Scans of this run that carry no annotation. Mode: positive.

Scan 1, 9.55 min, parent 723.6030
- 723.6029=999
- 184.0711=19

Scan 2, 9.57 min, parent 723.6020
- 723.6021=999
- 184.0716=22

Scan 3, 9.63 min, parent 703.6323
- 703.6339=999
- 665.6044=18
- 605.5517=24
- 604.5337=15
- 603.5362=41
- 520.4750=17
- 502.4569=22
- 401.3493=45
- 392.2911=15
- 385.3268=31
- 384.3251=51
- 314.2757=19
- 313.2741=68
- 307.2954=15
- 263.2592=15
- 262.2514=62
- 248.2353=23
- 184.0724=168

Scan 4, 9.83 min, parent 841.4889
- 841.4941=951
- 839.5692=38
- 838.6348=65
- 722.5411=57
- 700.6306=35
- 699.6280=64
- 659.5975=89
- 658.5854=109
- 657.5807=391
- 656.5669=40
- 655.5610=112
- 526.3069=37
- 525.3011=153
- 305.9755=61
- 207.9977=37
- 185.0727=66
- 184.0709=999
- 124.9998=40

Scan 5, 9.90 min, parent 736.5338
- 736.5335=999
- 734.5692=35
- 595.4727=5
- 482.3079=9
- 478.3269=6
- 340.2869=8
- 186.0789=6
- 185.0739=19
- 184.0714=446
- 124.9959=6
- 86.0949=7

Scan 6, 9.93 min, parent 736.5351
- 736.5345=330
- 734.5729=68
- 599.5014=16
- 597.4938=15
- 340.2872=13
- 186.0789=12
- 185.0768=32
- 184.0714=999
- 86.0971=13

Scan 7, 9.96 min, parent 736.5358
- 736.5334=742
- 734.5681=72
- 734.5186=18
- 482.3022=15
- 340.2903=20
- 304.2660=18
- 185.0759=60
- 184.0716=999

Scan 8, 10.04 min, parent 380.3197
- 266.2746=43
- 265.2702=133
- 264.2672=723
- 184.0711=999
- 124.9982=122
- 86.0971=64

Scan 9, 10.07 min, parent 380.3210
- 312.3253=33
- 266.2779=36
- 265.2679=189
- 264.2678=759
- 185.0766=42
- 184.0712=999
- 124.9985=119
- 86.0965=65

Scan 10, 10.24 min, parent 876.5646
- 876.5668=31
- 841.5327=28
- 840.5377=39
- 792.5062=30
- 688.6353=25
- 601.5146=31
- 599.5003=49
- 576.4995=36
- 575.4951=121
- 574.4924=402
- 573.4871=999
- 305.9772=101
- 304.0783=48
- 239.2350=33
- 220.0387=60
- 188.0922=51
- 184.0699=61
- 152.0769=32

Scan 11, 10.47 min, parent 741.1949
- 416.0390=150
- 415.0360=274
- 361.0254=124
- 360.0295=166
- 359.0276=494
- 355.0687=281
- 344.9737=197
- 341.0182=218
- 301.0580=136
- 300.0616=253
- 299.0604=999
- 281.0483=301
- 239.0920=296
- 225.0399=367
- 221.0834=123
- 184.0715=422
- 167.0531=274
- 149.0428=485

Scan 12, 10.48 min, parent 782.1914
- 782.1880=105
- 723.5352=11
- 722.5459=29
- 641.5749=16
- 598.5506=40
- 389.3072=30
- 372.1034=12
- 361.2745=10
- 357.0576=17
- 356.0689=12
- 223.0625=11
- 185.0739=33
- 184.0718=999
- 125.0007=14

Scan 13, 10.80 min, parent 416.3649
- 416.3639=325
- 205.1190=48
- 191.1042=286
- 177.0892=46
- 173.0942=41
- 163.0724=38
- 152.0785=298
- 151.0729=999
- 150.0670=404
- 149.0923=38
- 135.0774=43
- 122.0717=39

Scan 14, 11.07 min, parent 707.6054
- 707.6066=999
- 705.5820=101

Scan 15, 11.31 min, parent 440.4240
- 440.4236=999

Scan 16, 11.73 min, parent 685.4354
- 685.4353=999
- 683.4432=24

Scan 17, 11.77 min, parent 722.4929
- 687.4468=16
- 686.4388=261
- 685.4356=999
- 665.4695=32
- 664.4586=168
- 663.4529=282
- 609.3908=35
- 608.3954=160
- 607.3917=384
- 553.3313=22
- 552.3321=117
- 551.3287=398
- 497.2727=11
- 496.2687=91
- 495.2661=280
- 440.2120=13
- 439.2014=48
- 184.0716=54

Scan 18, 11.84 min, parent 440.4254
- 440.4241=999

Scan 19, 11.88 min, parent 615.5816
- 615.5779=999
- 613.5643=30

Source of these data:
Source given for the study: food metagenome
Mass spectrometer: maXis
Run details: method: dilution 1x; material: raw organic golden berries
Data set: GFOP - subsets - Qemistree
Accession: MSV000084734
